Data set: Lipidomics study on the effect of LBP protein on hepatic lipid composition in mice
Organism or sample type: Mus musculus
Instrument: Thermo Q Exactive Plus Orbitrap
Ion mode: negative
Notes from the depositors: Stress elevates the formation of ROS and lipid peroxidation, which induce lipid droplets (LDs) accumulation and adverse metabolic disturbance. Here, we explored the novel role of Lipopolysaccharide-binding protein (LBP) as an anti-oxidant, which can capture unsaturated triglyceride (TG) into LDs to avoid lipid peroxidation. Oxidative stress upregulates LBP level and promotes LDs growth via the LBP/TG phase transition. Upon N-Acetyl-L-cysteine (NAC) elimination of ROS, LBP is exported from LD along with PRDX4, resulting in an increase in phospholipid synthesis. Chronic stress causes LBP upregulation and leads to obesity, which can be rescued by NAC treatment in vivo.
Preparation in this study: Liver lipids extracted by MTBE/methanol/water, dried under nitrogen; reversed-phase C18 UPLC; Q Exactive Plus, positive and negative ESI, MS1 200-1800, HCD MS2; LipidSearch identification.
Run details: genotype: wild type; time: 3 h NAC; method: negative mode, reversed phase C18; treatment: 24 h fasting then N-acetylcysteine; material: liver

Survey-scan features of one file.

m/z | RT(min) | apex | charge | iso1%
606.584 | 12.81 | 3.0e5 | 1 | 45
730.576 | 12.81 | 2.9e5 | 1 | 42
1057.749 | 12.81 | 1.7e5 | 1 | 61
898.689 | 12.81 | 1.6e5 | 1 | 48
688.507 | 12.81 | 1.5e5 | - | -
698.586 | 12.81 | 1.2e5 | - | -
900.768 | 12.81 | 1.1e5 | - | -
764.571 | 12.81 | 1.1e5 | - | -
740.640 | 12.81 | 8.1e4 | - | -
725.606 | 12.81 | 6.7e4 | - | -
892.567 | 12.81 | 6.3e4 | - | -
734.496 | 12.83 | 1.7e5 | - | -
686.510 | 12.83 | 1.1e5 | - | -
732.616 | 12.83 | 1.0e5 | 1 | 61
520.910 | 12.83 | 7.2e4 | - | -
1000.739 | 12.86 | 3.4e5 | 1 | 55
232.931 | 12.86 | 6.9e4 | - | -
806.608 | 12.88 | 8.1e5 | 1 | 53
694.594 | 12.88 | 2.8e5 | - | -
888.671 | 12.88 | 2.6e5 | 1 | 60
721.613 | 12.88 | 1.7e5 | - | -
772.610 | 12.88 | 1.6e5 | - | -
819.600 | 12.88 | 8.6e4 | - | -
699.590 | 12.88 | 8.1e4 | - | -
527.447 | 12.90 | 4.6e5 | 1 | 46
708.616 | 12.90 | 4.6e5 | - | -
956.652 | 12.90 | 4.4e5 | 1 | 61
796.666 | 12.90 | 4.1e5 | 1 | 39
978.650 | 12.90 | 2.9e5 | 1 | 72
942.687 | 12.90 | 2.0e5 | 1 | 51
864.670 | 12.90 | 2.0e5 | 1 | 52
210.668 | 12.90 | 1.8e5 | - | -
881.684 | 12.90 | 1.8e5 | 1 | 63
1044.759 | 12.90 | 1.2e5 | 1 | 58
900.632 | 12.90 | 1.1e5 | - | -
776.603 | 12.90 | 9.6e4 | - | -
210.919 | 12.90 | 8.2e4 | - | -
210.675 | 12.90 | 8.0e4 | - | -
847.691 | 12.93 | 1.1e6 | 1 | 48
726.626 | 12.93 | 1.0e6 | 1 | 50
872.676 | 12.93 | 2.3e5 | - | -
794.616 | 12.93 | 2.2e5 | 1 | 62
714.626 | 12.93 | 2.1e5 | 1 | 53
1131.764 | 12.93 | 1.6e5 | 1 | 70
743.615 | 12.93 | 1.6e5 | 1 | 54
915.682 | 12.93 | 1.4e5 | 1 | 40
840.606 | 12.93 | 1.1e5 | - | -
747.596 | 12.95 | 8.7e5 | 1 | 22
717.616 | 12.95 | 6.1e5 | 1 | 49
716.597 | 12.95 | 4.0e5 | - | -
1007.732 | 12.95 | 2.2e5 | - | -
1026.754 | 12.95 | 2.2e5 | 1 | 65
862.655 | 12.95 | 2.2e5 | 1 | 53
384.935 | 12.95 | 1.2e5 | - | -
722.629 | 12.95 | 9.5e4 | - | -
765.639 | 12.95 | 6.9e4 | - | -
669.552 | 12.95 | 6.5e4 | - | -
885.707 | 12.97 | 1.0e6 | 1 | 60
1086.730 | 12.97 | 9.7e5 | 1 | 66
265.148 | 12.97 | 8.7e5 | - | -
972.735 | 12.97 | 3.6e5 | 1 | 50
632.599 | 12.97 | 3.2e5 | 1 | 39
732.591 | 12.97 | 2.9e5 | 1 | 40
316.948 | 12.97 | 2.4e5 | - | -
248.961 | 12.97 | 2.3e5 | - | -
1009.717 | 12.97 | 2.3e5 | - | -
720.615 | 12.97 | 1.6e5 | - | -
452.923 | 12.97 | 1.3e5 | - | -
784.622 | 12.97 | 1.1e5 | - | -
953.695 | 12.97 | 1.1e5 | - | -
367.906 | 12.97 | 9.8e4 | - | -
926.783 | 12.97 | 8.3e4 | 1 | 88
826.598 | 12.97 | 7.6e4 | - | -
378.918 | 12.97 | 7.6e4 | - | -
396.891 | 12.97 | 6.3e4 | - | -
208.065 | 13.00 | 5.0e5 | - | -
684.547 | 13.00 | 4.5e5 | - | -
1033.747 | 13.00 | 2.5e5 | 1 | 85
377.273 | 13.00 | 8.4e4 | - | -
750.589 | 13.00 | 7.2e4 | - | -
220.146 | 13.00 | 6.6e4 | - | -
387.114 | 13.00 | 6.2e4 | - | -
758.607 | 13.02 | 1.1e6 | 1 | 47
891.719 | 13.02 | 2.9e5 | 1 | 54
236.105 | 13.02 | 2.8e5 | - | -
641.537 | 13.02 | 1.5e5 | - | -
405.301 | 13.02 | 1.4e5 | - | -
773.411 | 13.02 | 8.2e4 | - | -
770.413 | 13.02 | 6.4e4 | - | -
849.663 | 13.04 | 8.4e5 | 1 | 48
726.560 | 13.04 | 8.0e5 | 1 | 54
808.623 | 13.04 | 5.4e5 | 1 | 46
943.654 | 13.04 | 2.3e5 | - | -
989.647 | 13.04 | 1.8e5 | 1 | 57
1007.625 | 13.04 | 9.4e4 | - | -
215.174 | 13.07 | 6.2e5 | - | -
214.929 | 13.07 | 5.2e5 | 2 | 17
938.688 | 13.07 | 4.0e5 | 1 | 59
1742.371 | 13.07 | 3.3e5 | 1 | 95
215.180 | 13.07 | 2.8e5 | - | -
